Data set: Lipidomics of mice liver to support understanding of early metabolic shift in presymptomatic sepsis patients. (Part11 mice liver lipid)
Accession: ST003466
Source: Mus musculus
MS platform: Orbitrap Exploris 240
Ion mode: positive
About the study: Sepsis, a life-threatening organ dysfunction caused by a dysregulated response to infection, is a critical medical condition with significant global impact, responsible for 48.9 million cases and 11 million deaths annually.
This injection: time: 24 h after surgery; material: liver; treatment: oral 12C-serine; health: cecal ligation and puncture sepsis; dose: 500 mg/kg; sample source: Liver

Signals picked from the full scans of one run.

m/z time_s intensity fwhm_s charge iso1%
766.530 399 1.7e6 15 - -
369.352 399 4.3e6 9 1 31
703.575 400 6.5e7 9 1 43
714.506 400 5.4e6 14 - -
725.557 402 3.4e6 5 1 55
845.528 404 5.9e6 10 1 38
715.510 404 2.8e6 10 1 27
1254.328 404 1.6e6 9 - -
828.551 405 4.0e7 10 - -
818.059 405 3.2e6 6 2 49
1221.840 405 1.5e6 6 - -
806.569 406 1.6e9 7 1 50
740.522 406 5.1e7 6 1 50
844.525 406 1.1e7 10 - -
203.086 406 3.7e6 7 - -
201.646 406 2.1e6 8 - -
1254.831 406 2.0e6 9 1 71
928.592 406 1.9e6 6 1 51
201.639 406 1.5e6 6 - -
202.078 406 1.7e7 7 1 14
1220.340 406 3.6e6 5 2 100
825.544 406 3.2e6 6 2 141
891.525 406 1.9e6 9 - -
817.558 406 1.9e6 8 1 82
1228.325 406 1.8e6 6 2 130
422.762 406 1.7e6 8 2 69
829.554 407 2.0e7 10 1 31
1231.334 407 1.6e6 7 2 160
829.054 408 2.5e6 8 - -
770.570 408 1.1e7 9 1 48
890.523 408 2.8e6 10 - -
1255.330 409 2.1e6 8 1 54
706.539 410 3.7e6 7 1 37
896.539 410 1.8e6 11 1 57
738.647 418 4.1e6 8 1 45
854.567 418 5.9e6 9 1 52
832.585 419 1.1e8 9 1 52
836.543 419 1.1e7 7 1 56
744.260 429 1.3e7 7 1 67
732.554 431 5.4e7 10 1 46
792.553 431 2.6e6 5 - -
754.536 431 2.3e6 6 1 44
536.165 432 2.3e6 7 1 50
925.513 432 1.6e6 7 1 60
909.545 433 3.6e6 6 1 46
887.564 434 1.9e7 7 1 59
627.535 434 1.3e7 7 1 49
904.591 435 7.8e7 7 1 55
930.607 435 4.2e6 5 1 59
932.621 435 2.6e6 5 1 67
740.522 435 1.8e6 8 - -
782.447 435 4.5e6 8 - -
203.086 435 4.0e6 8 - -
782.717 435 2.2e6 8 - -
623.502 435 1.8e6 7 - -
629.542 436 2.0e6 5 - -
202.078 437 2.0e7 9 1 15
793.022 437 1.5e6 9 - -
782.569 437 1.8e9 8 1 49
764.522 437 4.1e8 7 1 48
858.599 437 8.8e6 8 1 58
837.610 437 1.9e6 9 1 69
786.504 438 5.9e6 11 1 52
802.474 438 2.0e6 11 1 54
793.560 438 1.5e6 13 2 134
792.519 438 2.3e6 7 - -
820.525 440 7.0e6 13 1 54
805.051 440 1.5e6 4 - -
804.551 440 2.6e7 13 1 49
830.567 447 1.2e7 8 1 52
846.541 448 3.6e6 7 1 51
760.201 448 4.0e6 7 1 76
852.231 448 2.5e6 6 - -
853.229 448 2.3e6 5 1 63
808.585 449 2.3e8 10 1 51
820.584 450 6.4e6 8 1 44
705.591 450 3.1e6 7 - -
766.561 450 2.2e6 5 1 40
790.538 451 8.7e7 8 1 52
812.545 451 1.8e7 7 1 45
863.563 451 1.5e6 6 - -
880.590 452 5.8e6 8 1 55
842.521 452 2.8e6 15 - -
798.529 452 1.9e6 6 - -
769.557 452 5.4e6 10 - -
398.762 453 2.3e6 11 - -
227.448 453 1.6e6 6 - -
777.540 454 7.7e6 8 2 98
203.086 454 6.8e6 10 - -
1150.345 454 2.0e6 8 - -
202.078 454 3.4e7 8 1 11
761.624 454 2.0e6 5 - -
758.569 455 3.6e9 9 1 46
1156.828 455 7.3e6 8 1 32
1157.324 455 4.3e6 9 - -
1148.337 455 6.4e6 8 2 146
1160.338 455 2.7e6 10 2 86
843.524 455 2.1e6 7 - -
834.597 457 5.7e6 12 1 69
1156.322 457 4.2e6 10 - -
1149.841 457 3.2e6 8 - -
776.232 457 2.6e6 8 1 71
1158.333 457 1.8e6 7 1 115
770.061 458 4.2e6 12 - -
1159.831 458 3.6e6 5 1 66
832.587 458 2.1e6 7 - -
780.551 459 4.4e7 14 1 47
796.525 459 1.0e7 15 1 48
1182.332 459 1.9e6 5 2 157
781.055 459 2.5e6 14 - -
848.542 461 2.3e6 6 - -
806.567 468 2.7e7 12 1 48
820.585 468 1.2e7 9 1 51
822.541 468 6.6e6 12 1 45
700.234 468 4.7e6 8 1 66
784.489 468 4.2e6 11 1 51
816.554 468 1.5e6 8 - -
834.600 469 8.0e6 8 1 52
784.585 470 5.4e8 10 1 49
740.522 471 1.5e8 8 1 45
762.504 471 5.9e6 10 1 51
1480.038 471 4.0e6 6 1 87
720.553 474 1.7e6 8 1 41
792.591 480 1.8e6 12 - -
924.270 481 8.8e7 8 1 90
952.301 482 7.5e6 8 1 92
980.333 482 4.7e6 8 1 90
966.316 482 2.1e6 7 1 76
788.520 484 4.0e6 11 1 45
766.538 485 6.4e7 11 1 47
906.606 486 1.9e6 8 1 55
796.585 487 4.5e6 9 1 56
775.595 487 3.6e6 8 1 49
834.600 487 3.1e6 10 1 52
753.613 488 5.1e7 8 1 44
852.230 488 3.5e6 8 1 76
832.582 488 1.8e6 10 - -
752.607 488 3.3e6 9 - -
880.261 488 2.0e6 8 1 79
1482.052 488 1.6e6 6 1 97
810.600 490 2.4e7 8 1 49
738.504 490 5.1e6 10 1 41
1432.038 490 3.4e6 6 1 87
818.606 490 2.0e6 9 1 55
716.522 491 1.1e8 8 1 43
808.584 491 1.8e7 12 1 52
784.585 492 1.6e8 9 1 49
746.569 492 8.2e6 9 1 45
766.576 492 3.0e6 7 1 56
806.567 492 1.2e7 10 1 48
792.551 492 1.7e6 10 1 55
822.540 493 2.7e6 9 - -
748.528 495 3.3e6 9 1 46
778.538 504 1.9e6 9 1 51
611.465 505 2.8e6 8 1 43
627.439 505 2.5e6 8 1 43
796.585 505 9.8e6 9 1 52
606.509 505 2.1e6 7 1 39
742.538 506 5.0e7 9 1 46
772.585 506 8.3e6 9 1 47
764.520 506 3.4e6 11 1 46
758.569 515 1.9e7 3 1 47
782.570 515 3.1e6 3 1 49
806.569 515 2.5e6 3 1 52
808.584 515 1.6e6 3 1 43
768.590 517 2.7e6 12 1 50
766.538 520 3.2e6 14 1 49
772.585 526 1.1e7 11 1 49
794.606 529 2.7e6 13 1 51
632.525 534 3.0e6 9 1 44
637.480 534 2.3e6 9 1 43
653.454 534 2.0e6 9 - -
724.528 537 4.7e6 10 1 45
798.601 538 1.9e6 14 1 45
810.601 539 6.2e6 11 1 52
731.606 539 3.5e6 9 1 44
744.590 539 2.4e6 10 - -
856.582 541 9.0e6 8 1 56
872.556 541 2.2e6 7 1 51
834.600 542 1.6e8 9 1 53
202.078 542 1.7e6 9 - -
754.538 543 3.3e6 9 1 44
860.616 545 3.4e6 11 1 60
756.550 545 1.9e6 10 1 44
750.543 545 1.8e6 13 - -
768.553 545 1.8e6 12 1 57
734.569 546 3.6e7 11 1 45
810.601 562 3.5e6 11 1 50
919.558 563 2.2e6 3 - -
759.574 563 2.1e6 3 - -
710.573 563 1.9e6 9 1 54
682.541 564 4.8e6 9 1 49
687.496 564 2.3e6 12 - -
703.469 565 2.2e6 11 1 48
850.556 565 1.7e6 9 1 51
760.585 566 4.9e8 10 1 46
782.567 566 2.6e7 11 1 47
798.541 566 6.1e6 8 1 49
844.536 567 2.0e6 12 1 52
818.279 570 9.3e6 9 1 74
610.184 571 2.4e6 10 1 60
611.608 576 1.9e6 9 1 39
538.519 577 9.5e6 10 1 39
560.501 577 6.8e6 9 1 40
520.509 577 6.1e6 9 1 35
576.475 578 2.3e6 8 1 34
814.535 580 4.0e6 11 - -
792.554 582 8.5e7 9 1 50
810.600 582 4.4e8 9 1 51
202.078 582 5.1e6 10 1 12
786.601 583 6.1e7 12 1 48
832.582 583 2.4e7 10 1 49
815.537 583 2.0e6 10 - -
848.556 584 6.1e6 10 1 55
808.583 584 3.5e6 12 1 54
836.616 588 1.2e7 11 1 54
834.219 588 1.6e6 9 1 83
818.568 588 1.5e6 10 1 59
894.186 588 3.2e6 10 1 87
760.585 602 1.5e7 3 - -
792.553 602 5.7e6 3 1 53
945.573 602 3.1e6 3 - -
762.591 602 2.4e6 3 - -
769.557 602 1.7e6 8 - -
809.084 603 2.4e6 8 - -
768.554 604 3.1e6 10 - -
808.582 605 3.4e7 10 - -
876.570 605 2.3e6 10 1 54
839.569 605 1.5e6 7 2 72
786.600 606 7.7e8 10 1 49
824.556 606 9.0e6 10 1 49
797.591 606 2.4e6 8 2 95
1224.376 606 1.6e6 7 2 157
809.585 607 1.7e7 10 - -
202.078 607 5.7e6 9 1 13
870.552 607 2.5e6 12 1 49
805.575 607 2.0e6 9 2 97
718.538 608 5.6e6 14 1 45
758.570 610 1.7e7 3 1 46
784.586 610 4.7e6 3 1 50
782.569 610 3.8e6 3 1 47
806.572 610 3.6e6 3 1 47
834.598 610 2.5e6 7 1 50
812.616 611 1.8e7 12 1 49
658.540 613 2.2e6 10 1 41
629.454 613 5.1e6 22 1 44
663.496 613 1.7e6 7 1 39
613.480 614 6.3e6 16 1 45
636.556 614 2.6e6 8 1 45
774.253 622 2.7e6 9 - -
775.253 622 2.3e6 9 1 76
834.220 626 8.7e6 9 1 80
848.616 626 2.3e6 10 1 71
791.539 626 5.0e6 12 - -
841.644 626 2.0e6 10 1 56
774.602 626 1.8e6 10 1 50
768.553 628 2.7e8 9 1 48
608.525 628 7.9e6 10 1 45
1026.320 628 3.7e6 12 1 84
998.288 628 5.2e7 10 1 96
1054.352 628 3.4e6 10 1 93
790.535 629 1.0e7 12 - -
202.078 629 4.1e6 10 1 13
744.553 629 3.9e6 14 - -
806.506 629 2.9e6 10 - -
736.542 630 1.1e8 10 1 52
663.454 630 6.6e7 9 1 47
680.480 630 4.5e7 9 1 47
764.575 630 5.3e6 10 1 47
1398.989 630 3.4e6 8 1 108
750.559 630 3.1e6 10 1 59
1342.926 630 2.7e6 7 1 95
745.556 631 1.8e6 12 1 38
722.527 632 1.8e7 10 1 51
706.496 632 4.3e6 11 1 56
685.436 633 9.0e6 9 1 47
701.410 633 6.4e6 9 1 47
708.511 634 5.5e7 10 1 48
794.569 634 5.5e6 11 1 49
634.541 652 2.2e7 9 1 43
676.588 652 4.2e6 9 1 44
720.590 652 2.2e6 12 1 47
662.572 652 9.1e6 9 1 46
639.496 653 2.0e7 9 1 44
655.470 653 1.4e7 10 1 42
836.616 653 2.1e6 11 1 56
1256.003 653 1.9e6 7 1 94
744.554 654 3.0e7 11 1 46
812.616 654 2.0e7 11 1 51
766.536 654 2.3e6 11 1 43
774.601 654 2.0e6 13 1 49
746.606 664 1.7e6 19 - -
768.554 672 2.5e6 3 1 49
834.220 682 1.6e6 11 1 81
658.541 694 1.6e6 11 1 44
800.616 700 2.2e6 14 1 53
770.569 705 2.1e6 12 1 47
785.653 720 2.8e6 14 1 50
759.637 720 1.5e6 15 1 50
684.203 734 2.6e6 11 1 65
811.668 749 2.2e6 14 1 55
788.616 751 1.4e7 16 1 50
892.298 751 5.1e6 11 1 83
631.470 786 9.9e6 6 1 39
610.540 786 3.4e7 6 1 43
615.496 786 2.6e7 6 1 40
638.572 786 8.2e6 6 1 45
652.588 786 5.1e6 5 1 45
1208.002 786 3.5e6 5 1 77
774.252 788 2.5e6 5 1 68
758.569 788 2.4e6 3 1 55
1101.339 790 8.4e6 4 1 81
1100.338 790 7.3e6 4 - -
1072.307 791 1.1e8 4 1 102
814.632 791 8.3e6 5 1 48
1128.370 791 8.2e6 5 1 103
202.078 791 6.8e6 5 1 13
1114.348 791 2.5e6 5 1 102
746.569 791 2.8e6 5 1 50
636.556 792 8.9e7 5 1 43
641.511 792 4.8e7 5 1 41
657.485 792 1.7e7 6 1 39
984.237 792 2.9e6 5 1 76
1041.299 792 1.8e6 4 1 96
1040.299 792 1.7e6 4 - -
664.587 793 1.4e7 5 1 47
678.603 793 1.0e7 5 1 51
1260.033 793 6.7e6 5 1 87
848.271 793 4.9e6 4 - -
849.272 793 4.3e6 4 1 80
601.518 793 2.4e6 4 1 52
619.530 793 2.2e6 5 1 42
692.619 793 2.0e6 4 1 48
799.669 795 3.5e6 5 1 53
796.585 796 4.0e6 5 1 56
536.613 797 1.7e6 4 1 44
773.653 797 2.3e6 5 1 50
662.572 799 1.5e6 5 1 48
667.528 804 1.6e6 8 1 47
984.237 809 3.4e6 4 1 93
1040.298 809 1.5e6 4 1 96
548.504 810 1.6e6 10 1 40
924.270 812 2.7e6 4 1 88
966.317 814 1.9e7 3 1 92
982.257 814 1.8e6 3 1 96
813.684 816 1.1e8 4 1 51
835.666 816 2.2e7 4 1 52
202.078 816 7.5e6 4 1 9
903.655 816 1.5e6 5 1 55
1146.326 816 9.7e7 3 1 109
1202.388 816 8.7e6 3 1 108
1174.357 816 3.5e6 5 1 117
851.640 816 3.0e6 3 1 55
1188.363 816 2.6e6 3 1 108
203.086 816 1.7e6 3 - -
1187.352 816 1.6e6 4 - -
738.549 816 1.5e6 66 - -
787.668 817 6.5e7 5 1 49
809.651 817 1.2e7 4 1 55
758.222 818 8.1e6 3 1 76
586.541 818 3.4e6 4 1 41
816.647 818 2.6e6 7 1 51
708.511 818 2.2e6 68 - -
591.496 819 1.3e7 4 1 39
607.470 819 5.0e6 3 1 35
1160.002 819 4.4e6 3 1 87
551.503 819 2.6e6 4 1 34
1186.018 820 1.5e6 3 1 79
617.512 822 2.0e7 4 1 39
612.556 822 1.6e7 4 1 39
633.486 822 7.4e6 4 1 42
1212.034 822 4.1e6 3 1 78
640.584 822 3.4e6 7 1 39
663.454 822 2.9e6 64 1 51
654.603 822 2.7e6 4 1 48
680.480 822 1.8e6 64 1 46
577.518 822 1.5e6 3 1 37
690.603 823 1.9e6 3 1 54
662.572 824 9.5e6 4 1 45
667.527 824 9.0e6 4 1 44
922.291 824 3.7e6 3 1 92
683.501 824 3.5e6 4 1 44
666.603 825 2.8e6 4 1 51
638.572 825 2.2e7 4 1 45
643.527 825 1.9e7 4 1 44
659.501 825 7.3e6 5 1 39
924.271 825 3.0e6 3 1 86
680.619 825 2.7e6 4 1 43
620.598 828 6.3e6 4 1 44
642.580 828 5.7e6 3 1 45
693.687 828 2.2e6 4 1 56
602.587 828 2.0e6 4 1 44
616.564 829 2.8e6 4 1 37
594.582 829 2.8e6 4 1 45
832.663 830 2.3e6 4 1 58
810.682 830 2.1e6 4 1 52
664.588 831 4.2e6 4 1 49
669.543 831 3.7e6 4 1 45
806.648 831 2.3e6 4 1 50
784.666 831 2.2e6 4 1 54
